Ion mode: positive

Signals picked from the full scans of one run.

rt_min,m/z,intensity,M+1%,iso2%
15.42,510.506,3.4e1,-,-
15.42,574.549,3.2e1,-,-
15.42,508.496,2.6e1,-,-
15.42,593.582,2.0e1,-,-
15.42,654.605,1.7e1,-,-
15.42,383.290,1.5e1,-,-
15.42,113.523,1.1e1,-,-
15.42,580.590,3.5e1,-,-
15.42,145.962,3.1e1,-,-
15.42,637.666,1.5e1,-,-
15.43,498.511,3.0e1,-,-
15.43,572.531,2.4e1,-,-
15.43,570.488,2.2e1,-,-
15.43,633.629,1.7e1,-,-
15.43,101.972,1.4e1,-,-
15.44,610.636,2.7e1,-,-
15.44,114.023,2.0e1,-,-
15.44,103.964,1.9e1,-,-
15.44,549.527,1.9e1,-,-
15.44,643.614,1.6e1,-,-
15.44,182.198,1.5e1,-,-
15.45,522.514,4.4e1,-,-
15.45,578.576,3.8e1,-,-
15.45,624.650,2.8e1,-,-
15.45,650.663,2.2e1,-,-
15.45,603.583,1.6e1,-,-
15.45,573.517,1.1e1,-,-
15.45,447.268,8.9e0,-,-
15.46,284.922,3.6e1,-,-
15.46,526.535,3.3e1,-,-
15.46,676.671,2.2e1,-,-
15.46,117.968,2.0e1,-,-
15.46,472.509,8.1e0,-,-
15.47,592.596,4.6e1,-,-
15.47,512.527,2.8e1,-,-
15.47,638.666,2.4e1,-,-
15.47,600.564,2.2e1,-,-
15.47,607.610,1.6e1,-,-
15.47,137.968,1.1e1,-,-
15.47,524.526,4.5e1,-,-
15.47,554.577,3.5e1,-,-
15.47,642.619,2.0e1,-,-
15.47,183.972,1.2e1,-,-
15.48,660.657,3.9e1,-,-
15.48,245.887,3.5e1,-,-
15.48,101.512,2.9e1,-,-
15.48,166.001,2.7e1,-,-
15.48,579.582,2.3e1,-,-
15.48,577.569,2.2e1,-,-
15.48,339.352,1.7e1,-,-
15.48,675.679,1.4e1,-,-
15.48,530.483,1.2e1,-,-
15.48,813.207,9.1e0,-,-
15.49,636.654,3.0e1,-,-
15.49,621.622,2.7e1,-,-
15.49,539.555,2.2e1,-,-
15.49,704.714,1.6e1,-,-
15.49,597.594,1.5e1,-,-
15.49,631.612,1.4e1,-,-
15.49,713.685,9.1e0,-,-
15.50,536.524,5.3e1,-,-
15.50,142.999,2.7e1,-,-
15.50,664.681,2.1e1,-,-
15.50,555.582,1.9e1,-,-
15.50,673.649,1.5e1,-,-
15.50,521.498,1.4e1,-,-
15.50,102.086,1.1e1,-,-
15.51,576.557,3.8e1,-,-
15.51,581.593,2.2e1,-,-
15.51,102.131,2.2e1,-,-
15.51,556.591,1.8e1,-,-
15.51,691.687,1.4e1,-,-
15.52,510.516,4.2e1,-,-
15.52,594.608,4.2e1,-,-
15.52,662.666,2.6e1,-,-
15.52,577.557,2.5e1,-,-
15.52,651.671,2.2e1,-,-
15.52,494.824,1.3e1,-,-
15.53,538.550,5.3e1,-,-
15.53,548.526,4.1e1,-,-
15.53,593.588,3.0e1,-,-
15.53,646.635,2.8e1,-,-
15.53,670.636,1.7e1,-,-
15.53,453.799,1.7e1,-,-
15.53,569.589,1.5e1,-,-
15.53,654.594,1.2e1,-,-
15.53,391.309,1.0e1,-,-
15.53,578.582,4.8e1,-,-
15.53,550.537,4.6e1,-,-
15.53,508.503,3.2e1,-,-
15.53,607.617,2.8e1,-,-
15.53,672.654,2.6e1,-,-
15.53,614.586,2.2e1,-,-
15.53,541.568,2.1e1,-,-
15.53,628.582,2.0e1,-,-
15.53,680.723,1.6e1,-,-
15.53,504.472,1.1e1,-,-
15.54,526.538,3.9e1,-,-
15.54,616.593,3.3e1,-,-
15.54,523.518,2.4e1,-,-
15.54,605.592,2.4e1,-,-
15.54,138.987,2.3e1,-,-
15.54,674.677,2.1e1,-,-
15.55,593.293,4.7e1,-,-
15.55,534.513,4.2e1,-,-
15.55,565.573,3.0e1,-,-
15.55,567.583,2.8e1,-,-
15.55,136.031,1.5e1,-,-
15.55,687.661,1.0e1,-,-
15.56,223.995,4.5e1,-,-
15.56,588.565,3.9e1,-,-
15.56,551.542,2.6e1,-,-
15.56,563.549,2.3e1,-,-
15.56,664.671,2.2e1,-,-
15.56,676.673,2.1e1,-,-
15.56,649.651,2.0e1,-,-
15.56,665.693,1.5e1,-,-
15.57,624.658,3.4e1,-,-
15.57,600.560,3.2e1,-,-
15.57,633.631,2.1e1,-,-
15.57,612.656,1.7e1,-,-
15.57,720.725,1.5e1,-,-
15.57,499.510,1.1e1,-,-
15.58,631.617,2.0e1,-,-
15.58,550.544,5.2e1,-,-
15.58,182.203,1.9e1,-,-
15.58,385.362,1.7e1,-,-
15.59,145.964,3.3e1,-,-
15.59,650.669,2.9e1,-,-
15.59,635.638,2.6e1,-,-
15.59,498.504,2.2e1,-,-
15.60,662.673,3.3e1,-,-
15.60,117.969,1.7e1,-,-
15.60,470.481,1.2e1,-,-
15.60,354.933,9.1e0,-,-
15.61,522.514,4.1e1,-,-
15.61,186.989,3.9e1,-,-
15.61,678.688,2.6e1,-,-
15.61,532.498,2.4e1,-,-
15.61,661.654,2.0e1,-,-
15.61,692.712,1.9e1,-,-
15.62,144.988,5.3e1,-,-
15.62,548.523,5.1e1,-,-
15.62,576.556,4.7e1,-,-
15.62,658.646,3.0e1,-,-
15.62,101.014,2.6e1,-,-
15.62,716.208,1.0e1,-,-
15.62,519.484,9.1e0,-,-
15.63,538.541,5.7e1,-,-
15.63,552.556,4.8e1,-,-
15.63,524.524,4.1e1,-,-
15.63,591.594,2.4e1,-,-
15.63,652.685,2.4e1,-,-
15.63,511.510,1.8e1,-,-
15.63,611.644,1.8e1,-,-
15.63,673.632,1.2e1,-,-
15.64,562.549,5.4e1,-,-
15.64,594.610,5.1e1,-,-
15.64,582.596,4.0e1,-,-
15.64,514.535,2.1e1,-,-
15.64,497.504,1.4e1,-,-
15.64,732.748,1.3e1,-,-
15.64,564.565,5.6e1,-,-
15.64,594.602,4.7e1,-,-
15.64,618.607,4.1e1,-,-
15.64,494.480,2.6e1,-,-
15.64,715.209,1.9e1,-,-
15.64,675.678,1.7e1,-,-
15.64,113.523,1.1e1,-,-
15.64,472.496,1.1e1,-,-
15.65,596.626,4.1e1,-,-
15.65,507.280,2.1e1,-,-
15.65,665.683,2.1e1,-,-
15.65,927.268,2.0e1,-,-
15.65,704.702,1.7e1,-,-
15.65,628.577,1.6e1,-,-
15.65,689.694,1.3e1,-,-
15.65,528.571,1.3e1,-,-
15.65,631.637,1.2e1,-,-
15.65,215.140,1.0e1,-,-
15.66,634.641,5.3e1,-,-
15.66,622.634,4.3e1,-,-
15.66,632.628,3.3e1,-,-
15.66,532.506,2.3e1,-,-
15.66,549.513,2.2e1,-,-
15.66,558.515,1.7e1,-,-
15.66,102.512,1.1e1,-,-
15.67,524.530,4.5e1,-,-
15.67,223.999,4.0e1,-,-
15.67,577.558,2.6e1,-,-
15.68,593.584,3.4e1,-,-
15.68,646.633,3.1e1,-,-
15.69,648.657,3.9e1,-,-
15.69,623.640,2.7e1,-,-
15.69,670.644,2.5e1,-,-
15.69,656.626,2.0e1,-,-
15.69,589.553,1.9e1,-,-
15.69,138.983,1.7e1,-,-
15.69,624.653,3.8e1,-,-
15.69,660.647,3.7e1,-,-
15.69,551.540,2.8e1,-,-
15.69,563.550,2.7e1,-,-
15.69,605.602,2.6e1,-,-
15.69,586.557,2.6e1,-,-
15.69,453.806,1.6e1,-,-
15.70,508.499,3.1e1,-,-
15.70,617.602,2.5e1,-,-
15.70,567.587,2.3e1,-,-
15.70,532.493,2.3e1,-,-
15.70,507.476,1.3e1,-,-
15.70,667.721,1.0e1,-,-
15.71,554.573,4.7e1,-,-
15.71,573.526,2.0e1,-,-
15.71,649.666,2.0e1,-,-
15.71,393.307,1.1e1,-,-
15.72,841.532,5.6e1,-,-
15.72,758.513,5.6e1,-,-
15.72,610.640,3.7e1,-,-
15.72,561.539,1.9e1,-,-
15.72,684.665,1.8e1,-,-
15.73,604.599,4.9e1,-,-
15.73,526.549,4.1e1,-,-
15.73,565.564,3.9e1,-,-
15.73,664.690,3.7e1,-,-
15.73,647.636,2.7e1,-,-
15.73,715.196,2.3e1,-,-
15.73,672.650,2.2e1,-,-
15.73,587.545,1.4e1,-,-
15.73,170.106,1.3e1,-,-
15.74,141.000,4.5e1,-,-
15.74,520.489,2.9e1,-,-
15.74,484.500,2.6e1,-,-
15.74,103.961,2.0e1,-,-
15.74,533.491,1.2e1,-,-
15.75,630.607,3.6e1,-,-
15.75,603.572,3.1e1,-,-
15.75,498.518,2.7e1,-,-
15.75,659.643,2.0e1,-,-
15.75,149.029,1.3e1,-,-
15.75,102.094,1.3e1,-,-
15.75,607.601,3.2e1,-,-
15.75,614.581,3.0e1,-,-
15.75,393.236,2.7e1,-,-
15.75,544.508,1.6e1,-,-
15.76,537.522,3.1e1,-,-
15.76,679.683,1.8e1,-,-
15.77,550.547,5.1e1,-,-
15.77,562.540,4.6e1,-,-
15.77,588.557,4.4e1,-,-
15.77,146.990,3.6e1,-,-
15.77,607.449,3.5e1,-,-
15.77,674.685,3.0e1,-,-
15.78,567.573,3.8e1,-,-
15.78,589.560,3.3e1,-,-
15.78,642.597,2.9e1,-,-
15.78,556.596,2.8e1,-,-
15.78,633.622,2.7e1,-,-
15.78,575.544,2.5e1,-,-
15.78,525.535,2.2e1,-,-
15.78,245.890,2.1e1,-,-
15.78,693.678,1.8e1,-,-
15.78,718.705,1.2e1,-,-
15.78,716.706,1.1e1,-,-
15.79,510.511,3.7e1,-,-
15.79,572.521,2.4e1,-,-
15.79,615.581,2.4e1,-,-
15.79,612.556,2.0e1,-,-
15.80,554.570,4.9e1,-,-
15.80,634.634,4.7e1,-,-
15.80,650.677,4.2e1,-,-
15.80,632.624,4.1e1,-,-
15.80,548.531,3.9e1,-,-
15.80,680.720,1.8e1,-,-
15.80,136.026,1.6e1,-,-
15.80,576.563,4.7e1,-,-
15.80,536.529,4.6e1,-,-
15.80,602.577,4.0e1,-,-
15.80,605.595,2.9e1,-,-
15.80,520.498,2.5e1,-,-
15.81,636.655,4.9e1,-,-
15.81,662.672,4.1e1,-,-
15.81,658.626,3.8e1,-,-
15.81,553.553,3.5e1,-,-
15.81,630.607,3.4e1,-,-
15.81,558.522,2.1e1,-,-
15.81,518.483,1.7e1,-,-
15.81,165.997,1.6e1,-,-
15.81,703.713,1.5e1,-,-
15.82,551.541,3.4e1,-,-
15.82,603.563,2.8e1,-,-
15.82,141.965,2.5e1,-,-
15.82,572.534,2.4e1,-,-
15.82,730.729,1.8e1,-,-
15.82,115.973,1.5e1,-,-
15.83,608.619,5.0e1,-,-
15.83,509.490,1.9e1,-,-
15.83,631.603,1.7e1,-,-
15.83,365.117,1.3e1,-,-
15.84,141.000,4.7e1,-,-
15.84,546.515,3.3e1,-,-
15.84,526.541,3.3e1,-,-
15.84,496.494,2.6e1,-,-
15.84,659.628,2.5e1,-,-
15.84,537.535,2.4e1,-,-
15.84,673.662,2.2e1,-,-
15.84,115.969,1.6e1,-,-
15.85,604.590,5.4e1,-,-
15.85,618.616,4.6e1,-,-
15.85,574.547,3.2e1,-,-
15.85,534.516,3.2e1,-,-
15.85,532.501,2.5e1,-,-
15.85,506.482,2.0e1,-,-
15.86,582.600,4.3e1,-,-
15.86,619.607,2.5e1,-,-
15.86,535.523,2.3e1,-,-
15.86,643.610,1.8e1,-,-
15.86,472.491,1.1e1,-,-
15.86,540.559,5.5e1,-,-
15.86,184.995,5.4e1,-,-
15.86,145.960,2.5e1,-,-
15.86,702.700,2.0e1,-,-
15.86,521.484,1.8e1,-,-
15.87,113.021,3.3e1,-,-
15.87,563.545,2.8e1,-,-
15.87,484.505,1.9e1,-,-
15.88,608.626,5.7e1,-,-
15.88,562.555,5.4e1,-,-
15.88,621.608,3.5e1,-,-
15.88,534.528,2.9e1,-,-
15.88,635.645,2.7e1,-,-
15.88,556.586,2.3e1,-,-
15.88,100.966,1.2e1,-,-
15.89,143.966,5.7e1,-,-
15.89,618.602,4.5e1,-,-
15.89,560.524,3.4e1,-,-
15.89,678.702,2.6e1,-,-
15.89,245.893,1.9e1,-,-
15.89,513.527,1.7e1,-,-
15.89,507.488,1.7e1,-,-
15.89,124.096,1.1e1,-,-
15.90,661.663,2.8e1,-,-
15.90,186.991,2.8e1,-,-
15.90,523.507,2.1e1,-,-
15.90,500.523,1.5e1,-,-
15.91,243.899,5.1e1,-,-
15.91,664.681,4.2e1,-,-
15.91,651.653,2.4e1,-,-
15.91,558.506,2.3e1,-,-
15.91,103.963,2.0e1,-,-
15.91,658.626,3.2e1,-,-
15.91,581.595,3.0e1,-,-
15.91,639.686,1.8e1,-,-
15.91,110.026,1.7e1,-,-
15.92,561.532,2.1e1,-,-
15.92,692.726,2.1e1,-,-
15.92,544.499,1.8e1,-,-
15.92,138.985,1.5e1,-,-
15.93,631.603,3.5e1,-,-
15.93,339.357,2.2e1,-,-
15.93,521.497,2.2e1,-,-
15.93,657.587,1.6e1,-,-
15.93,441.331,1.3e1,-,-
15.94,610.644,4.8e1,-,-
15.94,567.580,3.8e1,-,-
15.94,535.519,2.2e1,-,-
15.94,694.702,2.1e1,-,-
15.94,667.688,1.8e1,-,-
15.94,110.023,1.7e1,-,-
15.94,464.418,1.5e1,-,-
15.94,171.158,1.4e1,-,-
15.94,105.955,1.2e1,-,-
15.95,602.581,4.0e1,-,-
15.95,677.690,2.0e1,-,-
15.95,665.686,1.9e1,-,-
15.95,523.519,1.8e1,-,-
15.95,673.671,1.6e1,-,-
15.96,510.502,4.2e1,-,-
15.96,591.579,3.1e1,-,-
15.96,539.543,3.1e1,-,-
15.96,553.568,2.6e1,-,-
15.96,927.249,2.4e1,-,-
15.96,561.518,2.4e1,-,-
15.96,101.515,1.6e1,-,-
15.96,484.485,1.4e1,-,-
15.96,634.650,4.9e1,-,-
15.96,660.645,3.6e1,-,-
15.96,553.559,2.6e1,-,-
15.96,603.574,2.6e1,-,-
15.96,684.672,2.0e1,-,-
15.96,714.694,1.6e1,-,-
15.96,464.429,1.5e1,-,-
15.96,140.965,1.1e1,-,-
15.96,468.443,9.1e0,-,-
15.97,608.616,5.0e1,-,-
15.97,646.639,3.7e1,-,-
15.97,635.631,3.4e1,-,-
15.97,633.629,2.7e1,-,-
15.97,656.609,2.6e1,-,-
15.97,494.472,2.2e1,-,-
15.97,559.507,1.8e1,-,-
